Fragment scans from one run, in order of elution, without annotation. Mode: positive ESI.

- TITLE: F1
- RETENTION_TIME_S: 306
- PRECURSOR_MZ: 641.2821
| MZ | Relative intensity (%) |
| ----- | ----- |
| 203.0471 | 16 |
| 227.1236 | 18 |
| 245.0679 | 78 |
| 248.1255 | 15 |
| 263.0781 | 23 |
| 397.1638 | 14 |
| 397.2133 | 19 |
| 433.0782 | 14 |
| 453.1780 | 31 |
| 457.1266 | 14 |
| 503.3388 | 19 |
| 506.1596 | 14 |
| 559.3008 | 14 |
| 602.0023 | 18 |
| 624.2936 | 14 |
| 639.2956 | 15 |
| 639.3525 | 18 |
| 641.2776 | 100 |
//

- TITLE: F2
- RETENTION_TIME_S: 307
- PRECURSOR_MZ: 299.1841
| MZ | Relative intensity (%) |
| ----- | ----- |
| 155.0797 | 9 |
| 165.1239 | 7 |
| 174.0641 | 8 |
| 175.0407 | 7 |
| 180.0011 | 9 |
| 197.0200 | 7 |
| 224.2049 | 8 |
| 237.1028 | 8 |
| 245.0748 | 8 |
| 251.1643 | 9 |
| 253.2011 | 7 |
| 281.2152 | 13 |
| 285.1734 | 9 |
| 285.9604 | 8 |
| 289.1466 | 9 |
| 297.1551 | 10 |
| 297.2159 | 9 |
| 299.1839 | 100 |
//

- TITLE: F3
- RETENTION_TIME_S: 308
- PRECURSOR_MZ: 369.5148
| MZ | Relative intensity (%) |
| ----- | ----- |
| 147.1176 | 35 |
| 176.8914 | 40 |
| 181.1153 | 44 |
| 185.1432 | 50 |
| 229.9218 | 46 |
| 245.9447 | 40 |
| 252.9236 | 37 |
| 263.0746 | 35 |
| 271.9413 | 41 |
| 289.2195 | 38 |
| 309.1668 | 38 |
| 335.3947 | 50 |
| 338.9970 | 78 |
| 348.7513 | 49 |
| 349.0022 | 100 |
| 358.0052 | 43 |
| 359.1683 | 46 |
| 367.2087 | 49 |
//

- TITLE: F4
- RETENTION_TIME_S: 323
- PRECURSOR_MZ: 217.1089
| MZ | Relative intensity (%) |
| ----- | ----- |
| 129.0312 | 11 |
| 133.9320 | 6 |
| 149.0576 | 8 |
| 159.0451 | 11 |
| 161.0823 | 8 |
| 182.1069 | 7 |
| 195.1069 | 11 |
| 207.9841 | 8 |
| 217.1062 | 100 |
//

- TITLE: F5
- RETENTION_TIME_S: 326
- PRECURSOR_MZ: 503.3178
| MZ | Relative intensity (%) |
| ----- | ----- |
| 162.0189 | 8 |
| 199.0211 | 10 |
| 235.1311 | 6 |
| 268.8717 | 9 |
| 365.0706 | 8 |
| 367.0141 | 7 |
| 373.2082 | 10 |
| 387.2019 | 6 |
| 392.9588 | 6 |
| 399.0478 | 8 |
| 415.1860 | 10 |
| 426.8220 | 8 |
| 433.9611 | 7 |
| 441.3473 | 9 |
| 474.9908 | 8 |
| 500.2889 | 9 |
| 501.3158 | 14 |
| 503.3227 | 100 |
//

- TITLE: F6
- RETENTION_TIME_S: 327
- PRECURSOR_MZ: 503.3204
| MZ | Relative intensity (%) |
| ----- | ----- |
| 161.0858 | 8 |
| 190.1766 | 7 |
| 225.0875 | 6 |
| 242.0443 | 7 |
| 284.1593 | 9 |
| 286.1750 | 6 |
| 319.0398 | 6 |
| 321.0866 | 8 |
| 323.2084 | 6 |
| 357.9904 | 10 |
| 398.1787 | 8 |
| 457.8324 | 7 |
| 458.7264 | 7 |
| 468.2014 | 7 |
| 476.0672 | 7 |
| 501.3068 | 11 |
| 501.6705 | 7 |
| 503.3237 | 100 |
//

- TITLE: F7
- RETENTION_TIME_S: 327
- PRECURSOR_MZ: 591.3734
| MZ | Relative intensity (%) |
| ----- | ----- |
| 121.9951 | 6 |
| 214.0608 | 6 |
| 228.9710 | 7 |
| 295.1644 | 7 |
| 306.1081 | 7 |
| 353.1769 | 9 |
| 385.1467 | 8 |
| 393.1902 | 7 |
| 452.1443 | 7 |
| 471.1881 | 9 |
| 512.2490 | 8 |
| 535.2527 | 7 |
| 542.4728 | 10 |
| 582.4648 | 7 |
| 588.3914 | 6 |
| 589.2870 | 7 |
| 589.3889 | 9 |
| 591.3709 | 100 |
//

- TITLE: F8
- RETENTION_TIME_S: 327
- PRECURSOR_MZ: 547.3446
| MZ | Relative intensity (%) |
| ----- | ----- |
| 219.0424 | 57 |
| 226.1711 | 60 |
| 254.1893 | 52 |
| 285.0999 | 52 |
| 286.1615 | 57 |
| 292.1054 | 57 |
| 327.0559 | 62 |
| 381.0556 | 55 |
| 385.2063 | 72 |
| 388.8568 | 65 |
| 432.8408 | 57 |
| 454.1337 | 60 |
| 466.2922 | 55 |
| 486.1212 | 75 |
| 496.1996 | 65 |
| 545.0318 | 62 |
| 545.3112 | 62 |
| 545.3547 | 100 |
//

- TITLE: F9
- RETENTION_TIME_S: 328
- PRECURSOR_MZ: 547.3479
| MZ | Relative intensity (%) |
| ----- | ----- |
| 176.8956 | 5 |
| 214.8627 | 6 |
| 233.1131 | 7 |
| 235.0540 | 5 |
| 240.1312 | 6 |
| 316.1523 | 5 |
| 337.2056 | 5 |
| 376.2548 | 5 |
| 393.9690 | 5 |
| 462.3274 | 5 |
| 489.3073 | 6 |
| 490.5096 | 6 |
| 501.1975 | 7 |
| 529.1716 | 5 |
| 545.2447 | 5 |
| 545.2961 | 11 |
| 545.3592 | 24 |
| 547.3518 | 100 |
//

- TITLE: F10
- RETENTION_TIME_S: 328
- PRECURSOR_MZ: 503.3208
| MZ | Relative intensity (%) |
| ----- | ----- |
| 83.0471 | 8 |
| 100.0846 | 8 |
| 125.0927 | 7 |
| 127.0727 | 8 |
| 137.0950 | 7 |
| 199.1033 | 10 |
| 215.0710 | 12 |
| 237.0671 | 8 |
| 255.1224 | 7 |
| 273.0073 | 7 |
| 293.1720 | 8 |
| 362.2852 | 7 |
| 428.1573 | 8 |
| 434.1566 | 7 |
| 467.2504 | 8 |
| 501.2677 | 10 |
| 501.3240 | 17 |
| 503.3178 | 100 |
//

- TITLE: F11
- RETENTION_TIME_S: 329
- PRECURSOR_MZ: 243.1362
| MZ | Relative intensity (%) |
| ----- | ----- |
| 74.9282 | 5 |
| 111.1137 | 5 |
| 135.0451 | 7 |
| 193.0182 | 4 |
| 200.0249 | 4 |
| 207.1130 | 6 |
| 213.1278 | 9 |
| 218.0346 | 4 |
| 219.0463 | 6 |
| 222.9494 | 5 |
| 230.1143 | 4 |
| 243.1372 | 100 |
//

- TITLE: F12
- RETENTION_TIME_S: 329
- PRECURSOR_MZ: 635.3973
| MZ | Relative intensity (%) |
| ----- | ----- |
| 203.1788 | 8 |
| 227.1332 | 10 |
| 293.1182 | 11 |
| 313.1531 | 9 |
| 327.2092 | 9 |
| 415.2322 | 12 |
| 419.2336 | 15 |
| 463.2293 | 9 |
| 504.5915 | 10 |
| 505.4811 | 9 |
| 508.3593 | 10 |
| 548.0065 | 12 |
| 565.0739 | 11 |
| 597.2693 | 9 |
| 609.4088 | 8 |
| 618.5043 | 9 |
| 632.4100 | 9 |
| 635.4044 | 100 |
//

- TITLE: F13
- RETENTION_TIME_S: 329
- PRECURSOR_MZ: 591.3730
| MZ | Relative intensity (%) |
| ----- | ----- |
| 142.0712 | 9 |
| 176.0878 | 10 |
| 227.1293 | 9 |
| 231.1183 | 9 |
| 260.1609 | 11 |
| 261.1049 | 9 |
| 366.1844 | 8 |
| 369.1953 | 9 |
| 381.0712 | 10 |
| 439.5071 | 19 |
| 445.2467 | 8 |
| 454.8592 | 8 |
| 469.1660 | 9 |
| 546.0538 | 9 |
| 552.3069 | 9 |
| 588.4341 | 8 |
| 589.4154 | 23 |
| 591.3692 | 100 |
//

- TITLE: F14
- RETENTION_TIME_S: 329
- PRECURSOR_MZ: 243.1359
| MZ | Relative intensity (%) |
| ----- | ----- |
| 74.9302 | 6 |
| 133.0463 | 7 |
| 164.9964 | 10 |
| 165.0493 | 6 |
| 193.0407 | 5 |
| 213.0865 | 10 |
| 215.1099 | 5 |
| 226.1250 | 5 |
| 228.9562 | 8 |
| 229.9651 | 8 |
| 232.1063 | 8 |
| 232.9339 | 5 |
| 240.9341 | 6 |
| 243.1362 | 100 |
//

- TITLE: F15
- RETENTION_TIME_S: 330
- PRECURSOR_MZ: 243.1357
| MZ | Relative intensity (%) |
| ----- | ----- |
| 123.1191 | 10 |
| 147.1134 | 5 |
| 161.0920 | 8 |
| 171.0818 | 6 |
| 179.1840 | 7 |
| 185.9854 | 9 |
| 191.0807 | 7 |
| 191.1391 | 9 |
| 215.1160 | 12 |
| 217.9615 | 10 |
| 224.1817 | 12 |
| 226.1791 | 6 |
| 238.9991 | 7 |
| 243.1356 | 100 |
//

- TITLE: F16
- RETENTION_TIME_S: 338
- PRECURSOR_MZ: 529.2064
| MZ | Relative intensity (%) |
| ----- | ----- |
| 117.0707 | 5 |
| 214.9912 | 3 |
| 238.1234 | 13 |
| 239.1294 | 3 |
| 260.9594 | 3 |
| 289.0742 | 3 |
| 292.0943 | 12 |
| 293.0989 | 7 |
| 320.0577 | 5 |
| 325.0741 | 3 |
| 373.9769 | 3 |
| 403.4833 | 3 |
| 435.1960 | 3 |
| 443.0533 | 5 |
| 473.5150 | 3 |
| 482.1100 | 4 |
| 512.5114 | 3 |
| 529.2093 | 100 |
//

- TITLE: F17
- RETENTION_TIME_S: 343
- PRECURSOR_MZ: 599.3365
| MZ | Relative intensity (%) |
| ----- | ----- |
| 89.0574 | 6 |
| 143.9779 | 7 |
| 169.0409 | 6 |
| 180.1144 | 6 |
| 229.0783 | 6 |
| 241.1034 | 8 |
| 253.0601 | 6 |
| 261.1520 | 7 |
| 296.2139 | 9 |
| 319.1945 | 7 |
| 323.6630 | 6 |
| 366.1293 | 8 |
| 385.2485 | 6 |
| 419.2319 | 7 |
| 443.1552 | 6 |
| 555.3491 | 8 |
| 596.3439 | 10 |
| 599.3415 | 100 |
//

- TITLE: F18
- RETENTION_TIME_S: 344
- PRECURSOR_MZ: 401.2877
| MZ | Relative intensity (%) |
| ----- | ----- |
| 115.9715 | 7 |
| 117.9967 | 7 |
| 133.9739 | 8 |
| 151.1112 | 7 |
| 165.0150 | 7 |
| 209.0850 | 9 |
| 211.0989 | 7 |
| 229.1177 | 7 |
| 249.9263 | 6 |
| 261.9673 | 7 |
| 355.9813 | 7 |
| 367.0036 | 6 |
| 368.0025 | 8 |
| 376.9928 | 9 |
| 380.1994 | 9 |
| 388.0054 | 8 |
| 399.2993 | 10 |
| 401.2923 | 100 |
//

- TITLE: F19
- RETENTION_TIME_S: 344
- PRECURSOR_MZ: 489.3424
| MZ | Relative intensity (%) |
| ----- | ----- |
| 81.0680 | 10 |
| 115.0383 | 8 |
| 125.0875 | 9 |
| 133.0837 | 9 |
| 177.0878 | 9 |
| 178.0174 | 8 |
| 183.1013 | 8 |
| 187.0683 | 11 |
| 199.1056 | 9 |
| 299.0000 | 8 |
| 311.2766 | 8 |
| 348.2435 | 12 |
| 419.1672 | 12 |
| 419.2177 | 8 |
| 437.1893 | 10 |
| 438.1909 | 13 |
| 442.1844 | 8 |
| 489.3424 | 100 |
//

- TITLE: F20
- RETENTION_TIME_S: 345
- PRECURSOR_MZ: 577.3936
| MZ | Relative intensity (%) |
| ----- | ----- |
| 125.0981 | 8 |
| 146.0630 | 8 |
| 198.0333 | 7 |
| 203.0563 | 6 |
| 259.0791 | 8 |
| 265.2460 | 9 |
| 277.0958 | 13 |
| 283.2638 | 6 |
| 370.0111 | 7 |
| 397.7101 | 7 |
| 404.0354 | 8 |
| 455.1803 | 7 |
| 482.0813 | 6 |
| 543.2833 | 16 |
| 575.2827 | 8 |
| 575.3435 | 7 |
| 575.4084 | 9 |
| 577.3955 | 100 |
//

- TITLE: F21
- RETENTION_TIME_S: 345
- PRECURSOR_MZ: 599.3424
| MZ | Relative intensity (%) |
| ----- | ----- |
| 99.9952 | 5 |
| 151.0833 | 7 |
| 203.0524 | 8 |
| 230.2200 | 6 |
| 278.0917 | 5 |
| 335.0363 | 4 |
| 371.2289 | 5 |
| 439.2551 | 6 |
| 469.6617 | 7 |
| 485.3098 | 10 |
| 486.3059 | 7 |
| 541.2591 | 4 |
| 543.2870 | 4 |
| 555.3463 | 5 |
| 556.3444 | 8 |
| 571.5654 | 5 |
| 597.3124 | 4 |
| 599.3391 | 100 |
//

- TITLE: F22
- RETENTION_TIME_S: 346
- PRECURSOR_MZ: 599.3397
| MZ | Relative intensity (%) |
| ----- | ----- |
| 268.1584 | 2 |
| 291.1201 | 3 |
| 293.2333 | 3 |
| 311.1339 | 2 |
| 317.0788 | 3 |
| 317.1299 | 2 |
| 406.1331 | 3 |
| 417.7597 | 2 |
| 485.3074 | 10 |
| 486.3095 | 3 |
| 497.2227 | 2 |
| 555.3546 | 11 |
| 556.3561 | 6 |
| 579.2521 | 3 |
| 581.3555 | 2 |
| 597.3026 | 4 |
| 597.3625 | 5 |
| 599.3402 | 100 |
//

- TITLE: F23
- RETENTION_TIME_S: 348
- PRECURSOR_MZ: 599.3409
| MZ | Relative intensity (%) |
| ----- | ----- |
| 111.1219 | 3 |
| 160.1237 | 4 |
| 203.0465 | 4 |
| 228.1987 | 3 |
| 259.0849 | 4 |
| 299.0703 | 4 |
| 334.0096 | 3 |
| 340.2908 | 3 |
| 347.0069 | 3 |
| 485.3056 | 14 |
| 486.3069 | 5 |
| 555.3162 | 4 |
| 555.3597 | 7 |
| 562.3516 | 3 |
| 565.2596 | 3 |
| 596.2877 | 4 |
| 596.3580 | 3 |
| 599.3394 | 100 |
//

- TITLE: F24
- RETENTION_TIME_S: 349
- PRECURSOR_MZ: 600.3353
| MZ | Relative intensity (%) |
| ----- | ----- |
| 116.0374 | 50 |
| 162.0979 | 53 |
| 176.1307 | 42 |
| 235.1273 | 52 |
| 239.1158 | 47 |
| 263.0838 | 42 |
| 276.1524 | 45 |
| 289.6823 | 52 |
| 294.9404 | 41 |
| 299.0712 | 97 |
| 346.9929 | 42 |
| 429.2718 | 56 |
| 432.2350 | 62 |
| 437.1678 | 55 |
| 485.3008 | 97 |
| 555.3563 | 100 |
| 557.3613 | 44 |
| 597.3345 | 56 |
//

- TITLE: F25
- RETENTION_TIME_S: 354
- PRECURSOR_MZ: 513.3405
| MZ | Relative intensity (%) |
| ----- | ----- |
| 123.0841 | 6 |
| 169.0867 | 8 |
| 176.0073 | 8 |
| 184.0678 | 6 |
| 198.1195 | 6 |
| 220.2177 | 8 |
| 221.1177 | 8 |
| 261.1315 | 6 |
| 290.1445 | 6 |
| 334.6718 | 6 |
| 340.1959 | 7 |
| 412.7143 | 6 |
| 417.2866 | 9 |
| 453.3079 | 8 |
| 455.1819 | 6 |
| 481.2218 | 6 |
| 511.3382 | 8 |
| 513.3383 | 100 |
//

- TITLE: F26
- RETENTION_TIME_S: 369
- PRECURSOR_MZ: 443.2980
| MZ | Relative intensity (%) |
| ----- | ----- |
| 136.1206 | 4 |
| 149.1221 | 4 |
| 167.1053 | 3 |
| 174.0793 | 4 |
| 209.1552 | 3 |
| 212.1375 | 3 |
| 225.0287 | 4 |
| 280.1068 | 5 |
| 291.9234 | 3 |
| 309.9591 | 3 |
| 324.1488 | 4 |
| 333.2388 | 3 |
| 363.3119 | 4 |
| 365.1857 | 4 |
| 385.1904 | 4 |
| 441.2664 | 13 |
| 441.3929 | 5 |
| 443.2995 | 100 |
//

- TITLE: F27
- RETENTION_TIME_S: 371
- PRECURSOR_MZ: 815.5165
| MZ | Relative intensity (%) |
| ----- | ----- |
| 159.1228 | 3 |
| 184.0744 | 3 |
| 324.2328 | 3 |
| 331.1701 | 3 |
| 363.2575 | 3 |
| 402.1347 | 4 |
| 416.1910 | 3 |
| 428.1512 | 3 |
| 445.2874 | 3 |
| 549.2760 | 3 |
| 585.0146 | 4 |
| 641.1709 | 3 |
| 642.2785 | 3 |
| 662.3317 | 3 |
| 692.6462 | 3 |
| 729.4023 | 6 |
| 731.5240 | 3 |
| 815.5086 | 100 |
//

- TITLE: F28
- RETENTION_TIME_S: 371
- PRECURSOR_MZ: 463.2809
| MZ | Relative intensity (%) |
| ----- | ----- |
| 133.0892 | 15 |
| 135.1167 | 9 |
| 167.0847 | 16 |
| 183.1198 | 10 |
| 186.9655 | 9 |
| 227.2107 | 12 |
| 246.0044 | 10 |
| 247.2543 | 13 |
| 248.1333 | 9 |
| 283.1839 | 8 |
| 300.2780 | 9 |
| 337.1564 | 9 |
| 415.2412 | 13 |
| 415.7141 | 13 |
| 447.3512 | 10 |
| 460.2641 | 16 |
| 460.7762 | 10 |
| 463.2777 | 100 |
//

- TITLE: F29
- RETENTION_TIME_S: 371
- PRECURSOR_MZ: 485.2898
| MZ | Relative intensity (%) |
| ----- | ----- |
| 85.0994 | 7 |
| 89.0566 | 9 |
| 97.1008 | 6 |
| 121.0630 | 6 |
| 133.0962 | 9 |
| 175.1096 | 12 |
| 177.1078 | 7 |
| 205.0927 | 9 |
| 230.0998 | 8 |
| 257.1300 | 7 |
| 287.1230 | 8 |
| 339.2178 | 6 |
| 415.1718 | 8 |
| 460.3354 | 7 |
| 482.0928 | 13 |
| 482.2867 | 7 |
| 483.2906 | 8 |
| 485.2903 | 100 |
//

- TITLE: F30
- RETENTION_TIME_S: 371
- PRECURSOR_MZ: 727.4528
| MZ | Relative intensity (%) |
| ----- | ----- |
| 80.9486 | 23 |
| 89.0650 | 26 |
| 146.9720 | 20 |
| 175.1205 | 35 |
| 189.1125 | 25 |
| 219.0573 | 21 |
| 287.1546 | 26 |
| 355.1443 | 21 |
| 369.2361 | 22 |
| 416.7282 | 25 |
| 424.8443 | 23 |
| 439.2621 | 20 |
| 445.0404 | 20 |
| 461.1156 | 31 |
| 479.2715 | 22 |
| 617.1592 | 23 |
| 641.3555 | 100 |
| 725.4492 | 34 |
//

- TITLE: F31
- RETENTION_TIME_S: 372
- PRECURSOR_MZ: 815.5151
| MZ | Relative intensity (%) |
| ----- | ----- |
| 173.0560 | 3 |
| 197.0779 | 3 |
| 378.9245 | 5 |
| 412.8825 | 4 |
| 435.0929 | 3 |
| 462.9765 | 3 |
| 540.4055 | 3 |
| 597.3317 | 3 |
| 614.8162 | 3 |
| 636.3965 | 4 |
| 743.4046 | 3 |
| 773.4404 | 4 |
| 786.9786 | 3 |
| 811.5467 | 5 |
| 812.4918 | 5 |
| 812.7929 | 3 |
| 813.4625 | 4 |
| 815.5135 | 100 |
//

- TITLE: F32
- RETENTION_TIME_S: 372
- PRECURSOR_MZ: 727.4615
| MZ | Relative intensity (%) |
| ----- | ----- |
| 169.0790 | 3 |
| 170.0346 | 3 |
| 171.1084 | 3 |
| 199.0936 | 3 |
| 200.1187 | 3 |
| 203.0211 | 3 |
| 249.0331 | 3 |
| 287.1478 | 5 |
| 296.1302 | 3 |
| 329.1554 | 3 |
| 346.1215 | 3 |
| 503.0878 | 3 |
| 563.0978 | 3 |
| 641.3447 | 5 |
| 642.3610 | 3 |
| 671.0263 | 3 |
| 710.9532 | 4 |
| 727.4560 | 100 |
//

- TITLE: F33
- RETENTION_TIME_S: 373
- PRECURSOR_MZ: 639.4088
| MZ | Relative intensity (%) |
| ----- | ----- |
| 119.0879 | 2 |
| 143.0701 | 3 |
| 177.1304 | 3 |
| 184.0726 | 3 |
| 186.0413 | 3 |
| 247.1320 | 3 |
| 319.0957 | 2 |
| 332.1054 | 2 |
| 336.9824 | 3 |
| 357.2224 | 3 |
| 377.2364 | 2 |
| 439.2293 | 3 |
| 473.0208 | 3 |
| 527.3172 | 4 |
| 554.3112 | 2 |
| 619.4078 | 3 |
| 637.3709 | 3 |
| 639.4092 | 100 |
//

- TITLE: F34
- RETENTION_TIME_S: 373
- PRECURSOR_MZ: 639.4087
| MZ | Relative intensity (%) |
| ----- | ----- |
| 109.0302 | 2 |
| 127.0402 | 2 |
| 141.0488 | 2 |
| 165.0956 | 2 |
| 189.1262 | 2 |
| 245.0580 | 2 |
| 259.1127 | 3 |
| 319.0992 | 2 |
| 325.1540 | 2 |
| 339.1806 | 4 |
| 553.3057 | 3 |
| 582.7766 | 2 |
| 597.3501 | 3 |
| 614.9286 | 2 |
| 636.4319 | 3 |
| 637.3604 | 3 |
| 637.4077 | 2 |
| 639.4077 | 100 |
//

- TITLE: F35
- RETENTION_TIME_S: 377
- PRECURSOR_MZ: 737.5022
| MZ | Relative intensity (%) |
| ----- | ----- |
| 127.1487 | 1 |
| 140.0679 | 1 |
| 218.0261 | 1 |
| 249.2290 | 1 |
| 438.1876 | 1 |
| 502.0327 | 1 |
| 533.2694 | 1 |
| 578.8175 | 1 |
| 643.9661 | 1 |
| 656.3137 | 1 |
| 682.6232 | 1 |
| 714.2693 | 1 |
| 719.4683 | 1 |
| 727.7974 | 2 |
| 734.3998 | 1 |
| 735.3994 | 1 |
| 735.4444 | 2 |
| 737.5027 | 100 |
//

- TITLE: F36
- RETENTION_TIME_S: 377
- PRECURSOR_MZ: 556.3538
| MZ | Relative intensity (%) |
| ----- | ----- |
| 89.0583 | 4 |
| 133.0885 | 8 |
| 177.1130 | 7 |
| 199.0363 | 2 |
| 254.1421 | 4 |
| 276.1564 | 2 |
| 292.7319 | 2 |
| 403.3074 | 3 |
| 410.2217 | 3 |
| 491.0335 | 3 |
| 520.2766 | 2 |
| 545.3649 | 3 |
| 545.8588 | 3 |
| 552.8937 | 2 |
| 553.3535 | 17 |
| 553.8533 | 10 |
| 554.3511 | 6 |
| 556.3516 | 100 |
//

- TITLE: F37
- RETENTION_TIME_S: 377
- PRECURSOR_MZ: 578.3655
| MZ | Relative intensity (%) |
| ----- | ----- |
| 89.0559 | 5 |
| 133.0818 | 5 |
| 177.1103 | 6 |
| 188.1061 | 9 |
| 263.1861 | 5 |
| 272.9860 | 5 |
| 283.2172 | 5 |
| 294.7148 | 5 |
| 301.2758 | 5 |
| 350.2221 | 6 |
| 517.3685 | 6 |
| 541.3432 | 7 |
| 571.8784 | 6 |
| 575.4140 | 80 |
| 575.8628 | 7 |
| 575.8940 | 6 |
| 576.4106 | 26 |
| 578.3650 | 100 |
//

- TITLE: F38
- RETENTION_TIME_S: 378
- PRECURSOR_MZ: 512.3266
| MZ | Relative intensity (%) |
| ----- | ----- |
| 89.0581 | 7 |
| 133.0853 | 4 |
| 144.0764 | 3 |
| 146.0952 | 2 |
| 177.1141 | 3 |
| 188.1084 | 2 |
| 221.1390 | 2 |
| 232.1279 | 1 |
| 245.1381 | 1 |
| 254.1449 | 1 |
| 265.1722 | 1 |
| 327.2016 | 2 |
| 496.3881 | 1 |
| 501.3332 | 2 |
| 509.3199 | 6 |
| 509.8200 | 6 |
| 510.3167 | 3 |
| 512.3244 | 100 |
//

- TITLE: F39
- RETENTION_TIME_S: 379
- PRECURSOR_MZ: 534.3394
| MZ | Relative intensity (%) |
| ----- | ----- |
| 85.1036 | 2 |
| 89.0635 | 2 |
| 144.0768 | 2 |
| 145.0471 | 3 |
| 205.0712 | 3 |
| 223.2063 | 2 |
| 257.2447 | 2 |
| 277.1681 | 2 |
| 333.1862 | 2 |
| 335.0966 | 2 |
| 439.7646 | 2 |
| 448.2133 | 2 |
| 500.2717 | 2 |
| 531.3276 | 7 |
| 531.3856 | 22 |
| 531.8346 | 4 |
| 532.3934 | 13 |
| 534.3376 | 100 |
//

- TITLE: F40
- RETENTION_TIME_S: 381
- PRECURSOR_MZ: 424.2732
| MZ | Relative intensity (%) |
| ----- | ----- |
| 80.0553 | 4 |
| 89.0585 | 6 |
| 124.0845 | 2 |
| 133.0869 | 7 |
| 155.0989 | 6 |
| 177.1117 | 5 |
| 199.1247 | 2 |
| 221.1464 | 1 |
| 239.1479 | 1 |
| 251.0842 | 1 |
| 294.7091 | 2 |
| 357.2330 | 1 |
| 399.2368 | 1 |
| 415.2496 | 1 |
| 421.7671 | 9 |
| 422.2682 | 7 |
| 422.7690 | 2 |
| 424.2723 | 100 |
//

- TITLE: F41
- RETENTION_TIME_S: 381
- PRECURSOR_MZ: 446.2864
| MZ | Relative intensity (%) |
| ----- | ----- |
| 89.0579 | 7 |
| 95.0840 | 1 |
| 124.0802 | 1 |
| 133.0868 | 3 |
| 155.1021 | 2 |
| 166.0889 | 3 |
| 168.1066 | 2 |
| 177.1134 | 7 |
| 232.1296 | 2 |
| 378.2444 | 1 |
| 417.7635 | 1 |
| 435.7970 | 1 |
| 443.2807 | 4 |
| 443.3346 | 10 |
| 443.7826 | 8 |
| 444.2853 | 5 |
| 444.3401 | 9 |
| 446.2867 | 100 |
//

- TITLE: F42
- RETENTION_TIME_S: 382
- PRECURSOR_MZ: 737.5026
| MZ | Relative intensity (%) |
| ----- | ----- |
| 734.5531 | 1 |
| 737.5022 | 100 |
//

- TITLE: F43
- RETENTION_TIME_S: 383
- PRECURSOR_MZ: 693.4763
| MZ | Relative intensity (%) |
| ----- | ----- |
| 690.5291 | 1 |
| 693.4763 | 100 |
//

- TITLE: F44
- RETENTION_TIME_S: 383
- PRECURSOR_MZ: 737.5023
| MZ | Relative intensity (%) |
| ----- | ----- |
| 737.5027 | 100 |
//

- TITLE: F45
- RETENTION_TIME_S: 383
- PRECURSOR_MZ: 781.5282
| MZ | Relative intensity (%) |
| ----- | ----- |
| 777.5839 | 1 |
| 781.5275 | 100 |
//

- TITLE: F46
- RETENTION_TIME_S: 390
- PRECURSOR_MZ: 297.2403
| MZ | Relative intensity (%) |
| ----- | ----- |
| 95.0868 | 8 |
| 123.0910 | 3 |
| 189.0038 | 5 |
| 209.0220 | 4 |
| 228.9070 | 3 |
| 241.8861 | 6 |
| 246.0980 | 6 |
| 249.0498 | 3 |
| 255.2348 | 4 |
| 262.2663 | 3 |
| 279.2743 | 6 |
| 293.0659 | 4 |
| 297.2424 | 100 |
//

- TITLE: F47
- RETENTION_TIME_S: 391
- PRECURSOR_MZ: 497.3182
| MZ | Relative intensity (%) |
| ----- | ----- |
| 89.0605 | 28 |
| 117.0920 | 6 |
| 133.0676 | 5 |
| 133.0838 | 8 |
| 177.1134 | 10 |
| 240.1030 | 5 |
| 257.2527 | 10 |
| 327.2069 | 4 |
| 370.1840 | 5 |
| 387.2540 | 4 |
| 395.7247 | 6 |
| 403.2049 | 4 |
| 441.3130 | 5 |
| 443.3339 | 5 |
| 449.2741 | 4 |
| 487.8208 | 5 |
| 495.3959 | 12 |
| 497.3203 | 100 |
//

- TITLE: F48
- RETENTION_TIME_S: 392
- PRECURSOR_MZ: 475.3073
| MZ | Relative intensity (%) |
| ----- | ----- |
| 473.3459 | 100 |
| 475.3073 | 18 |
//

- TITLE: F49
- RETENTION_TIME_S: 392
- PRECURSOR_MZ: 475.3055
| MZ | Relative intensity (%) |
| ----- | ----- |
| 89.0579 | 4 |
| 166.0882 | 3 |
| 373.2178 | 6 |
| 472.7990 | 3 |
| 473.3439 | 100 |
| 475.3064 | 58 |
//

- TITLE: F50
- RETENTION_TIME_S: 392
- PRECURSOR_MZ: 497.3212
| MZ | Relative intensity (%) |
| ----- | ----- |
| 89.0618 | 6 |
| 133.0862 | 10 |
| 169.1922 | 3 |
| 178.1181 | 3 |
| 199.1260 | 4 |
| 257.2502 | 4 |
| 258.2454 | 2 |
| 297.2044 | 3 |
| 315.1555 | 2 |
| 327.1963 | 3 |
| 395.2317 | 3 |
| 395.7313 | 3 |
| 481.3761 | 3 |
| 494.3094 | 5 |
| 495.3036 | 5 |
| 495.3572 | 5 |
| 495.3907 | 4 |
| 497.3221 | 100 |
//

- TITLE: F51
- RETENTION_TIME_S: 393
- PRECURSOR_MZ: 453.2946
| MZ | Relative intensity (%) |
| ----- | ----- |
| 89.0611 | 15 |
| 102.0655 | 6 |
| 105.0717 | 3 |
| 133.0878 | 5 |
| 146.0944 | 4 |
| 166.0881 | 3 |
| 170.9605 | 3 |
| 177.1110 | 4 |
| 196.0868 | 5 |
| 199.1235 | 3 |
| 221.1380 | 5 |
| 276.0848 | 3 |
| 318.7002 | 3 |
| 333.1748 | 3 |
| 351.1943 | 3 |
| 437.9146 | 3 |
| 451.3581 | 8 |
| 453.2939 | 100 |
//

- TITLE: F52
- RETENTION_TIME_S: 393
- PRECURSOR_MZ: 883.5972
| MZ | Relative intensity (%) |
| ----- | ----- |
| 136.0883 | 3 |
| 149.1383 | 3 |
| 174.0773 | 3 |
| 178.1230 | 3 |
| 253.0525 | 2 |
| 287.1056 | 2 |
| 329.1711 | 2 |
| 409.2769 | 2 |
| 435.1030 | 3 |
| 473.7426 | 2 |
| 631.8020 | 2 |
| 828.1422 | 2 |
| 863.4775 | 2 |
| 879.6418 | 2 |
| 880.6509 | 3 |
| 881.4642 | 2 |
| 881.5043 | 4 |
| 883.5973 | 100 |
//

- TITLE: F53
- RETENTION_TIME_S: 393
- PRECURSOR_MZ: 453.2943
| MZ | Relative intensity (%) |
| ----- | ----- |
| 89.0593 | 5 |
| 102.0705 | 2 |
| 123.0721 | 2 |
| 133.0871 | 7 |
| 155.0987 | 2 |
| 166.0923 | 3 |
| 177.1059 | 2 |
| 178.1203 | 2 |
| 221.1423 | 3 |
| 275.1222 | 2 |
| 283.1697 | 3 |
| 351.1977 | 8 |
| 363.2207 | 2 |
| 384.9851 | 2 |
| 450.2772 | 2 |
| 450.7827 | 7 |
| 451.2739 | 5 |
| 453.2924 | 100 |
//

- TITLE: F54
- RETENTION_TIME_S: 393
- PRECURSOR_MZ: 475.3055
| MZ | Relative intensity (%) |
| ----- | ----- |
| 85.0999 | 3 |
| 89.0573 | 8 |
| 133.0869 | 6 |
| 135.0877 | 3 |
| 177.1089 | 3 |
| 221.1391 | 3 |
| 222.1460 | 2 |
| 276.1688 | 3 |
| 351.1992 | 2 |
| 373.2236 | 7 |
| 375.2176 | 3 |
| 384.2414 | 3 |
| 469.3454 | 2 |
| 472.2989 | 6 |
| 472.7797 | 2 |
| 472.8022 | 4 |
| 473.3452 | 79 |
| 475.3058 | 100 |
//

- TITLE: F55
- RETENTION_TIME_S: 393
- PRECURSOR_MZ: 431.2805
| MZ | Relative intensity (%) |
| ----- | ----- |
| 89.0592 | 3 |
| 133.0843 | 5 |
| 177.1159 | 3 |
| 188.1095 | 4 |
| 199.1079 | 2 |
| 199.1269 | 4 |
| 227.9671 | 2 |
| 233.0657 | 2 |
| 243.1514 | 3 |
| 314.9096 | 2 |
| 329.1858 | 5 |
| 330.7036 | 2 |
| 375.1862 | 2 |
| 376.3097 | 3 |
| 418.7720 | 3 |
| 429.1206 | 2 |
| 429.3197 | 73 |
| 431.2816 | 100 |
//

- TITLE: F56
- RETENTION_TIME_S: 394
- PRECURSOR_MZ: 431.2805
| MZ | Relative intensity (%) |
| ----- | ----- |
| 99.1157 | 3 |
| 124.0823 | 4 |
| 133.0852 | 5 |
| 151.0946 | 4 |
| 177.1086 | 7 |
| 204.0113 | 3 |
| 210.1147 | 6 |
| 229.1616 | 4 |
| 230.1623 | 3 |
| 269.2089 | 4 |
| 315.1531 | 3 |
| 330.1995 | 4 |
| 385.1841 | 3 |
| 413.9767 | 3 |
| 428.7800 | 10 |
| 429.3196 | 62 |
| 429.3721 | 7 |
| 431.2803 | 100 |
//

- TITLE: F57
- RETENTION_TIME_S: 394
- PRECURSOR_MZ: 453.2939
| MZ | Relative intensity (%) |
| ----- | ----- |
| 85.0616 | 3 |
| 89.0589 | 3 |
| 133.0834 | 5 |
| 168.1086 | 3 |
| 177.1090 | 3 |
| 177.1598 | 3 |
| 188.1054 | 7 |
| 218.1094 | 3 |
| 222.0418 | 3 |
| 346.1574 | 3 |
| 351.2014 | 10 |
| 373.2304 | 4 |
| 377.6896 | 3 |
| 438.3680 | 3 |
| 450.2944 | 5 |
| 450.7920 | 4 |
| 451.2879 | 4 |
| 453.2927 | 100 |
//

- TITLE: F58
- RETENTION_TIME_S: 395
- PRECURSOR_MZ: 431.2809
| MZ | Relative intensity (%) |
| ----- | ----- |
| 89.0581 | 8 |
| 133.0887 | 4 |
| 149.1438 | 5 |
| 177.1168 | 3 |
| 232.1317 | 3 |
| 242.1608 | 3 |
| 243.1509 | 3 |
| 251.0771 | 3 |
| 315.1566 | 5 |
| 337.1809 | 6 |
| 340.2163 | 6 |
| 384.7108 | 3 |
| 397.2978 | 3 |
| 420.6618 | 3 |
| 428.2781 | 5 |
| 428.7705 | 9 |
| 429.3214 | 28 |
| 431.2832 | 100 |
//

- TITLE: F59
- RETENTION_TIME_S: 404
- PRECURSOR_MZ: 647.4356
| MZ | Relative intensity (%) |
| ----- | ----- |
| 99.1156 | 3 |
| 134.0862 | 2 |
| 171.0924 | 2 |
| 207.0523 | 2 |
| 221.1267 | 3 |
| 325.1323 | 2 |
| 360.3260 | 2 |
| 391.7253 | 2 |
| 440.6641 | 3 |
| 461.3052 | 3 |
| 474.2275 | 2 |
| 592.3843 | 3 |
| 642.3712 | 2 |
| 644.0129 | 6 |
| 644.3870 | 2 |
| 645.0216 | 4 |
| 645.4368 | 2 |
| 647.4316 | 100 |
//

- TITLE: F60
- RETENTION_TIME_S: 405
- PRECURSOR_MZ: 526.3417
| MZ | Relative intensity (%) |
| ----- | ----- |
| 89.0602 | 11 |
| 133.0877 | 6 |
| 145.1068 | 6 |
| 165.0618 | 5 |
| 183.2118 | 5 |
| 189.1625 | 6 |
| 199.1302 | 4 |
| 279.2031 | 5 |
| 284.1688 | 5 |
| 293.1995 | 5 |
| 327.1930 | 6 |
| 373.6659 | 5 |
| 440.3247 | 5 |
| 446.1960 | 5 |
| 451.3088 | 6 |
| 508.1473 | 4 |
| 509.4013 | 11 |
| 526.3401 | 100 |
//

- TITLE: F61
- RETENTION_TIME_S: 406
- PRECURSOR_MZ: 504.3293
| MZ | Relative intensity (%) |
| ----- | ----- |
| 89.0590 | 4 |
| 127.1454 | 5 |
| 133.0914 | 9 |
| 151.1001 | 6 |
| 155.1459 | 5 |
| 164.0852 | 7 |
| 177.1140 | 4 |
| 195.1282 | 5 |
| 237.0438 | 5 |
| 244.2171 | 6 |
| 319.2329 | 5 |
| 378.1974 | 4 |
| 492.8395 | 4 |
| 501.2147 | 4 |
| 501.3737 | 46 |
| 502.3784 | 34 |
| 502.4481 | 6 |
| 504.3292 | 100 |
//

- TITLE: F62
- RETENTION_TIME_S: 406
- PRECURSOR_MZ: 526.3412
| MZ | Relative intensity (%) |
| ----- | ----- |
| 89.0641 | 5 |
| 111.1162 | 4 |
| 124.0809 | 4 |
| 133.0842 | 3 |
| 134.0858 | 3 |
| 146.0967 | 3 |
| 147.0984 | 4 |
| 206.1257 | 4 |
| 210.1252 | 3 |
| 221.1396 | 5 |
| 279.2268 | 3 |
| 328.2172 | 4 |
| 331.7317 | 4 |
| 347.1765 | 4 |
| 509.4099 | 3 |
| 523.3465 | 4 |
| 523.4041 | 4 |
| 526.3391 | 100 |
//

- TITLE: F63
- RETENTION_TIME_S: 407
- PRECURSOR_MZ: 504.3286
| MZ | Relative intensity (%) |
| ----- | ----- |
| 85.1004 | 8 |
| 89.0585 | 5 |
| 135.0939 | 4 |
| 177.1188 | 8 |
| 195.1189 | 11 |
| 233.0689 | 4 |
| 293.2122 | 4 |
| 319.1897 | 5 |
| 406.7515 | 6 |
| 417.3101 | 5 |
| 465.3467 | 4 |
| 479.2943 | 8 |
| 482.2345 | 8 |
| 496.7624 | 4 |
| 501.3766 | 100 |
| 501.8145 | 12 |
| 502.3800 | 34 |
| 504.3256 | 98 |
//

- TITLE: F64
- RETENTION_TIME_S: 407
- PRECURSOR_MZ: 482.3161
| MZ | Relative intensity (%) |
| ----- | ----- |
| 85.1015 | 4 |
| 108.0833 | 2 |
| 113.1363 | 3 |
| 123.1148 | 2 |
| 133.0839 | 10 |
| 166.0877 | 3 |
| 177.1125 | 7 |
| 199.1229 | 3 |
| 225.0418 | 4 |
| 265.1818 | 3 |
| 277.0983 | 3 |
| 283.1730 | 3 |
| 290.2102 | 4 |
| 315.2310 | 2 |
| 437.3416 | 2 |
| 438.2175 | 2 |
| 479.3005 | 4 |
| 482.3174 | 100 |
//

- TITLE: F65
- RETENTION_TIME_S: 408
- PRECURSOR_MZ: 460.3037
| MZ | Relative intensity (%) |
| ----- | ----- |
| 97.1002 | 6 |
| 133.0857 | 11 |
| 142.0893 | 6 |
| 177.0482 | 6 |
| 188.1099 | 10 |
| 223.0629 | 12 |
| 225.0504 | 5 |
| 243.0851 | 6 |
| 299.0727 | 12 |
| 395.2148 | 14 |
| 397.1878 | 6 |
| 457.2990 | 7 |
| 457.3553 | 33 |
| 457.7934 | 6 |
| 458.3168 | 17 |
| 458.3493 | 17 |
| 458.3898 | 6 |
| 460.2994 | 100 |
//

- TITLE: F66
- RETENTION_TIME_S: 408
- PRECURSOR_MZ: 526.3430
| MZ | Relative intensity (%) |
| ----- | ----- |
| 89.0604 | 13 |
| 113.1373 | 3 |
| 125.1296 | 3 |
| 131.0744 | 3 |
| 255.2285 | 2 |
| 271.2585 | 2 |
| 298.6781 | 4 |
| 361.1942 | 2 |
| 376.7551 | 3 |
| 417.2346 | 5 |
| 457.8257 | 3 |
| 499.0244 | 2 |
| 509.4048 | 3 |
| 511.3893 | 3 |
| 515.3498 | 2 |
| 523.3264 | 5 |
| 524.3133 | 3 |
| 526.3383 | 100 |
//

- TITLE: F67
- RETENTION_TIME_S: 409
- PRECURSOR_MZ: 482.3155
| MZ | Relative intensity (%) |
| ----- | ----- |
| 80.0544 | 2 |
| 85.1001 | 2 |
| 89.0582 | 3 |
| 133.0884 | 3 |
| 146.0938 | 2 |
| 166.0897 | 2 |
| 177.1126 | 3 |
| 185.0154 | 2 |
| 223.0665 | 4 |
| 225.0540 | 2 |
| 226.0498 | 3 |
| 299.0740 | 4 |
| 371.1002 | 2 |
| 466.3871 | 2 |
| 476.4550 | 2 |
| 479.3091 | 9 |
| 479.8050 | 2 |
| 482.3165 | 100 |
//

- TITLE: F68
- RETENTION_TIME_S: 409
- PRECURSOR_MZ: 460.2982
| MZ | Relative intensity (%) |
| ----- | ----- |
| 89.0595 | 5 |
| 133.0912 | 7 |
| 177.1085 | 8 |
| 178.1172 | 4 |
| 223.0658 | 6 |
| 283.0320 | 4 |
| 297.0839 | 5 |
| 299.0696 | 4 |
| 345.2880 | 3 |
| 389.2536 | 4 |
| 395.2123 | 4 |
| 441.3460 | 3 |
| 457.3510 | 17 |
| 457.7941 | 3 |
| 458.2863 | 3 |
| 458.3080 | 4 |
| 458.3483 | 11 |
| 460.3025 | 100 |
//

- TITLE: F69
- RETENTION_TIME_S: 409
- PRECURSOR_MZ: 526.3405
| MZ | Relative intensity (%) |
| ----- | ----- |
| 87.0438 | 2 |
| 89.0596 | 2 |
| 90.0572 | 3 |
| 111.1202 | 2 |
| 131.1129 | 2 |
| 133.0852 | 7 |
| 157.0136 | 2 |
| 177.1057 | 3 |
| 184.0741 | 3 |
| 201.1175 | 3 |
| 261.1497 | 3 |
| 270.3085 | 3 |
| 315.2893 | 3 |
| 382.1343 | 3 |
| 407.2808 | 3 |
| 469.3228 | 3 |
| 523.8430 | 5 |
| 526.3400 | 100 |
//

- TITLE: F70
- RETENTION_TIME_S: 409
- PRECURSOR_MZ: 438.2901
| MZ | Relative intensity (%) |
| ----- | ----- |
| 85.1024 | 11 |
| 87.0488 | 6 |
| 89.0594 | 6 |
| 111.1168 | 7 |
| 133.0861 | 8 |
| 177.1155 | 14 |
| 243.1399 | 6 |
| 259.0903 | 6 |
| 280.1072 | 6 |
| 290.2180 | 6 |
| 310.1888 | 7 |
| 359.1540 | 6 |
| 361.2221 | 6 |
| 377.3429 | 7 |
| 416.2058 | 6 |
| 428.2649 | 6 |
| 435.7513 | 6 |
| 438.2890 | 100 |
//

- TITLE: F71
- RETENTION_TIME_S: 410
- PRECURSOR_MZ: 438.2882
| MZ | Relative intensity (%) |
| ----- | ----- |
| 86.1048 | 6 |
| 89.0607 | 20 |
| 121.0595 | 5 |
| 146.0919 | 7 |
| 147.1026 | 7 |
| 164.1051 | 5 |
| 177.1071 | 6 |
| 181.0861 | 7 |
| 193.0781 | 7 |
| 219.2219 | 8 |
| 237.0771 | 5 |
| 289.0540 | 4 |
| 303.2299 | 5 |
| 308.2053 | 6 |
| 331.2398 | 7 |
| 355.1828 | 6 |
| 421.3600 | 16 |
| 438.2872 | 100 |
//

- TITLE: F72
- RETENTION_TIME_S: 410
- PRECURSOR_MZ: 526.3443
| MZ | Relative intensity (%) |
| ----- | ----- |
| 89.0598 | 14 |
| 133.0830 | 9 |
| 135.1186 | 5 |
| 141.1694 | 6 |
| 158.0916 | 5 |
| 167.1880 | 5 |
| 177.1125 | 8 |
| 186.1228 | 5 |
| 197.1200 | 6 |
| 199.1277 | 5 |
| 281.1418 | 5 |
| 285.1148 | 6 |
| 381.3095 | 5 |
| 398.7305 | 5 |
| 510.2433 | 5 |
| 524.3323 | 5 |
| 524.6569 | 11 |
| 526.3444 | 100 |
//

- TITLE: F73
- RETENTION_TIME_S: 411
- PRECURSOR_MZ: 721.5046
| MZ | Relative intensity (%) |
| ----- | ----- |
| 147.1184 | 2 |
| 175.1332 | 2 |
| 191.0921 | 2 |
| 221.0814 | 2 |
| 263.0742 | 2 |
| 275.2016 | 3 |
| 293.1562 | 2 |
| 315.2985 | 2 |
| 359.1845 | 2 |
| 373.2691 | 2 |
| 383.9250 | 2 |
| 439.2155 | 2 |
| 541.2710 | 2 |
| 571.4109 | 2 |
| 592.3793 | 2 |
| 666.0116 | 2 |
| 719.4920 | 3 |
| 721.5080 | 100 |
//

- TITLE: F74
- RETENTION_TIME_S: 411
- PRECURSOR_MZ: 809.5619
| MZ | Relative intensity (%) |
| ----- | ----- |
| 135.0889 | 1 |
| 184.0732 | 1 |
| 184.2207 | 1 |
| 186.8980 | 1 |
| 207.9888 | 1 |
| 347.2729 | 1 |
| 391.0377 | 1 |
| 439.2526 | 1 |
| 445.2807 | 1 |
| 627.5487 | 1 |
| 673.4107 | 1 |
| 706.4602 | 1 |
| 710.0146 | 1 |
| 801.1929 | 1 |
| 806.6523 | 1 |
| 807.4525 | 1 |
| 807.5770 | 1 |
| 809.5582 | 100 |
//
